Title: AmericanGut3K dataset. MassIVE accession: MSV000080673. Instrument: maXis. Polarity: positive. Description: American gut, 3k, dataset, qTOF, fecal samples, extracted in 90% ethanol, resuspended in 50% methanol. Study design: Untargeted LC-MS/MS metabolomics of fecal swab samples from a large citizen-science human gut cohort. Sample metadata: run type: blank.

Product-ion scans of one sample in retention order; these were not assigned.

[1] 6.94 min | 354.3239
• 77.005 = 43%
• 83.083 = 28%
• 101.079 = 29%
• 117.075 = 33%
• 282.279 = 59%
• 314.294 = 36%
• 331.226 = 27%
• 331.302 = 100%
• 332.311 = 76%
• 337.098 = 26%

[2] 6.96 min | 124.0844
• 83.061 = 4%
• 95.058 = 5%
• 111.054 = 3%
• 116.978 = 5%
• 124.086 = 100%

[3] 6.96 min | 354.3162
• 95.018 = 15%
• 131.088 = 18%
• 147.081 = 16%
• 229.166 = 22%
• 230.135 = 18%
• 295.285 = 37%
• 331.300 = 100%
• 333.307 = 18%
• 349.313 = 34%
• 354.319 = 49%

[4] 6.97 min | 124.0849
• 83.062 = 4%
• 107.059 = 3%
• 113.967 = 3%
• 124.086 = 100%

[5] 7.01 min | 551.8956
• 81.031 = 79%
• 117.056 = 70%
• 161.102 = 73%
• 186.121 = 79%
• 205.196 = 73%
• 233.173 = 88%
• 287.844 = 82%
• 352.987 = 76%
• 389.235 = 73%
• 548.273 = 100%

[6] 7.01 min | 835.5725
• 80.048 = 9%
• 159.130 = 10%
• 165.113 = 9%
• 435.130 = 7%
• 503.211 = 6%
• 537.953 = 7%
• 659.884 = 7%
• 780.417 = 7%
• 790.553 = 9%
• 835.576 = 100%

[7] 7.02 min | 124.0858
• 79.054 = 3%
• 80.049 = 3%
• 83.057 = 4%
• 107.059 = 6%
• 124.086 = 100%

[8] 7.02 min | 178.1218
• 91.052 = 7%
• 105.069 = 10%
• 119.047 = 33%
• 120.047 = 5%
• 159.002 = 8%
• 178.120 = 100%

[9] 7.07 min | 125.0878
• 83.062 = 5%
• 84.042 = 8%
• 102.949 = 6%
• 125.085 = 100%

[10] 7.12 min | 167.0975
• 124.086 = 100%
• 126.064 = 8%
• 148.084 = 9%
• 150.067 = 9%
• 151.006 = 9%
• 167.094 = 49%

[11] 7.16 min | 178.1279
• 114.969 = 63%
• 119.048 = 100%
• 121.074 = 65%
• 148.085 = 37%
• 150.113 = 54%
• 158.999 = 61%

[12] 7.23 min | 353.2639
• 99.064 = 24%
• 101.041 = 11%
• 104.007 = 11%
• 113.080 = 28%
• 117.072 = 26%
• 131.089 = 15%
• 141.176 = 13%
• 161.102 = 22%
• 313.290 = 43%
• 331.301 = 100%

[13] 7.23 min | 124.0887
• 113.960 = 2%
• 124.085 = 100%

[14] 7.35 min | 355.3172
• 75.028 = 14%
• 95.015 = 22%
• 113.078 = 16%
• 117.072 = 19%
• 131.089 = 19%
• 313.294 = 43%
• 331.304 = 100%
• 332.306 = 26%
• 353.286 = 16%
• 355.317 = 31%

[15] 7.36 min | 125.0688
• 83.052 = 71%
• 83.063 = 100%
• 96.938 = 61%
• 97.877 = 87%

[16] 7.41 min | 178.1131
• 91.056 = 40%
• 119.050 = 100%
• 135.119 = 24%
• 159.113 = 47%

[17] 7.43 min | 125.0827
• 84.043 = 52%
• 125.083 = 100%

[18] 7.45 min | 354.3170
• 93.037 = 14%
• 103.056 = 14%
• 131.091 = 28%
• 147.085 = 20%
• 244.979 = 11%
• 274.232 = 10%
• 314.304 = 17%
• 331.303 = 100%
• 333.289 = 13%
• 354.322 = 51%

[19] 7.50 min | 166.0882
• 124.085 = 100%
• 125.080 = 13%
• 126.088 = 6%
• 137.082 = 6%
• 148.084 = 15%
• 149.081 = 6%

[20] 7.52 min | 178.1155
• 119.049 = 100%
• 136.050 = 21%
• 160.088 = 18%
• 162.100 = 23%

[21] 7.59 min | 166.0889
• 83.058 = 9%
• 84.960 = 5%
• 124.086 = 100%
• 125.073 = 6%
• 141.063 = 5%
• 148.086 = 5%

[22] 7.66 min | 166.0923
• 83.059 = 4%
• 85.037 = 4%
• 124.086 = 60%
• 125.068 = 6%
• 125.085 = 7%
• 149.022 = 5%
• 166.096 = 100%

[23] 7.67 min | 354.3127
• 75.025 = 23%
• 79.022 = 12%
• 113.077 = 13%
• 147.083 = 14%
• 295.276 = 12%
• 313.290 = 20%
• 331.272 = 21%
• 331.303 = 100%
• 332.296 = 25%
• 354.315 = 58%

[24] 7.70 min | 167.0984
• 124.086 = 100%
• 125.086 = 27%
• 127.093 = 5%
• 138.064 = 8%
• 150.054 = 6%
• 167.100 = 6%

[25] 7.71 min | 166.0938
• 84.044 = 6%
• 107.011 = 10%
• 124.087 = 85%
• 125.964 = 6%
• 126.076 = 4%
• 166.097 = 100%

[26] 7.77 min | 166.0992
• 83.057 = 5%
• 109.003 = 6%
• 123.086 = 4%
• 124.085 = 100%
• 139.084 = 6%
• 166.098 = 65%

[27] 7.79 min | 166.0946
• 85.042 = 6%
• 107.087 = 4%
• 124.087 = 76%
• 125.090 = 4%
• 139.088 = 3%
• 166.096 = 100%

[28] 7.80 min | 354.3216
• 107.056 = 10%
• 129.074 = 12%
• 275.046 = 11%
• 295.280 = 11%
• 313.294 = 11%
• 331.302 = 100%
• 332.303 = 20%
• 333.304 = 9%
• 350.305 = 10%
• 354.317 = 57%

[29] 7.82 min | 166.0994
• 84.041 = 15%
• 107.060 = 5%
• 124.085 = 100%
• 125.074 = 13%
• 148.086 = 7%
• 151.011 = 7%
• 166.098 = 92%

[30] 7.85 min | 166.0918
• 85.035 = 6%
• 92.876 = 6%
• 123.090 = 12%
• 124.085 = 100%
• 125.067 = 24%
• 125.091 = 5%
• 148.088 = 5%
• 150.068 = 5%

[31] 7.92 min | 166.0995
• 84.043 = 7%
• 85.042 = 4%
• 102.948 = 6%
• 110.070 = 5%
• 124.087 = 56%
• 126.077 = 5%
• 149.073 = 5%
• 166.096 = 100%

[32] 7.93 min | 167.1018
• 82.024 = 4%
• 124.085 = 100%
• 125.088 = 5%
• 126.064 = 6%
• 150.058 = 5%
• 151.990 = 4%

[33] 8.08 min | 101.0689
• 100.060 = 6%
• 101.070 = 100%
• 101.111 = 13%

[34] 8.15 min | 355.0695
• 77.004 = 16%
• 81.074 = 13%
• 87.059 = 15%
• 99.061 = 16%
• 151.101 = 14%
• 278.975 = 13%
• 313.286 = 26%
• 314.293 = 16%
• 331.304 = 100%
• 332.298 = 26%

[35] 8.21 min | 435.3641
• 98.984 = 100%
• 157.119 = 5%
• 182.975 = 5%
• 214.987 = 10%
• 268.082 = 6%
• 281.106 = 5%
• 281.133 = 5%
• 415.380 = 9%
• 433.307 = 15%
• 435.362 = 5%

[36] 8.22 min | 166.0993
• 83.058 = 8%
• 84.043 = 5%
• 85.041 = 5%
• 124.086 = 100%
• 125.090 = 16%
• 126.087 = 5%
• 148.076 = 4%
• 149.067 = 11%
• 150.066 = 9%
• 166.098 = 82%

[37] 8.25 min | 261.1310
• 93.072 = 6%
• 217.164 = 7%
• 227.076 = 5%
• 261.131 = 100%

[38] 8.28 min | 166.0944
• 83.060 = 3%
• 84.043 = 13%
• 124.085 = 55%
• 148.090 = 2%
• 151.007 = 3%
• 166.096 = 100%

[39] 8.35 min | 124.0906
• 83.059 = 100%

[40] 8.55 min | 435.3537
• 98.984 = 100%
• 113.963 = 9%
• 169.027 = 9%
• 194.998 = 16%
• 214.983 = 10%
• 216.961 = 10%
• 344.988 = 9%
• 362.161 = 13%
• 420.087 = 11%
• 433.297 = 21%

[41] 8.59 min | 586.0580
• 157.106 = 8%
• 167.956 = 10%
• 272.195 = 8%
• 290.926 = 8%
• 311.946 = 9%
• 393.989 = 15%
• 549.350 = 8%
• 558.015 = 41%
• 583.887 = 8%
• 586.049 = 100%

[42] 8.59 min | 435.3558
• 98.983 = 100%
• 116.994 = 24%
• 126.065 = 6%
• 196.970 = 6%
• 210.995 = 5%
• 214.983 = 6%
• 267.165 = 12%
• 332.757 = 7%
• 391.028 = 6%
• 433.302 = 9%

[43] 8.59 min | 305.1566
• 212.230 = 12%
• 262.827 = 13%
• 263.835 = 6%
• 269.860 = 5%
• 303.145 = 11%
• 305.158 = 100%

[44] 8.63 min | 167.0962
• 84.042 = 11%
• 107.086 = 6%
• 124.086 = 100%
• 125.089 = 25%
• 150.070 = 7%
• 167.100 = 23%

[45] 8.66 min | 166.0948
• 83.062 = 6%
• 84.046 = 4%
• 85.040 = 4%
• 121.078 = 7%
• 124.086 = 91%
• 125.082 = 5%
• 137.106 = 4%
• 148.085 = 7%
• 150.065 = 9%
• 166.098 = 100%

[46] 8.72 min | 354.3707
• 125.040 = 8%
• 145.099 = 9%
• 152.104 = 12%
• 197.080 = 8%
• 250.156 = 14%
• 266.996 = 9%
• 284.300 = 9%
• 339.145 = 10%
• 352.191 = 10%
• 354.375 = 100%

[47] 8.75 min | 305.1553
• 85.099 = 9%
• 105.033 = 7%
• 113.059 = 7%
• 160.082 = 7%
• 230.009 = 8%
• 268.255 = 7%
• 303.135 = 16%
• 303.175 = 5%
• 305.156 = 100%

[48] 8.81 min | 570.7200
• 115.073 = 22%
• 150.072 = 10%
• 175.133 = 10%
• 215.141 = 9%
• 267.184 = 11%
• 393.972 = 9%
• 516.355 = 9%
• 555.421 = 9%
• 567.377 = 9%
• 570.716 = 100%

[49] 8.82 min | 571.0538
• 99.075 = 9%
• 139.067 = 9%
• 186.104 = 16%
• 215.146 = 10%
• 233.078 = 11%
• 282.281 = 10%
• 291.222 = 9%
• 302.690 = 10%
• 371.201 = 9%
• 571.055 = 100%

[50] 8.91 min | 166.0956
• 84.042 = 11%
• 97.075 = 3%
• 109.098 = 3%
• 123.092 = 3%
• 124.086 = 67%
• 125.076 = 4%
• 125.090 = 7%
• 151.008 = 4%
• 166.097 = 100%

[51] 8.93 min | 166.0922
• 83.060 = 4%
• 84.042 = 4%
• 123.094 = 2%
• 124.018 = 2%
• 124.086 = 54%
• 143.034 = 3%
• 166.096 = 100%

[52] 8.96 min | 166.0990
• 84.050 = 4%
• 124.086 = 82%
• 125.073 = 8%
• 149.072 = 6%
• 166.096 = 100%

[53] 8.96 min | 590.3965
• 89.059 = 8%
• 117.091 = 22%
• 186.086 = 9%
• 195.011 = 8%
• 273.906 = 8%
• 355.088 = 9%
• 516.346 = 11%
• 587.038 = 12%
• 588.390 = 10%
• 590.398 = 100%

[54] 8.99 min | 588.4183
• 81.029 = 19%
• 117.097 = 17%
• 175.128 = 17%
• 186.124 = 13%
• 244.164 = 12%
• 282.163 = 12%
• 310.315 = 28%
• 455.990 = 12%
• 558.017 = 22%
• 586.050 = 100%

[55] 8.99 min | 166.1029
• 84.044 = 14%
• 121.078 = 5%
• 123.080 = 4%
• 124.041 = 4%
• 124.088 = 100%
• 125.067 = 11%
• 125.084 = 12%
• 148.077 = 5%
• 150.065 = 5%

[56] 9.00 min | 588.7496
• 81.029 = 17%
• 117.093 = 22%
• 233.176 = 20%
• 247.838 = 23%
• 269.892 = 18%
• 273.925 = 17%
• 476.009 = 19%
• 558.013 = 37%
• 586.046 = 100%
• 587.047 = 35%

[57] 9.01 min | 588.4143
• 81.029 = 12%
• 117.092 = 11%
• 175.129 = 27%
• 233.177 = 18%
• 293.192 = 11%
• 393.968 = 18%
• 531.248 = 13%
• 557.899 = 11%
• 558.025 = 55%
• 586.043 = 100%

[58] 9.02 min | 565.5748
• 117.090 = 36%
• 175.132 = 19%
• 281.298 = 10%
• 282.277 = 69%
• 283.280 = 19%
• 299.305 = 13%
• 309.328 = 23%
• 310.309 = 100%
• 562.321 = 13%
• 565.572 = 50%

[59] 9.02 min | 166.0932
• 84.044 = 12%
• 124.086 = 63%
• 125.075 = 8%
• 166.096 = 100%

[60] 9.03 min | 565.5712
• 108.082 = 14%
• 117.090 = 23%
• 282.279 = 43%
• 283.286 = 12%
• 299.299 = 12%
• 310.310 = 75%
• 311.312 = 13%
• 327.342 = 11%
• 563.380 = 12%
• 565.566 = 100%
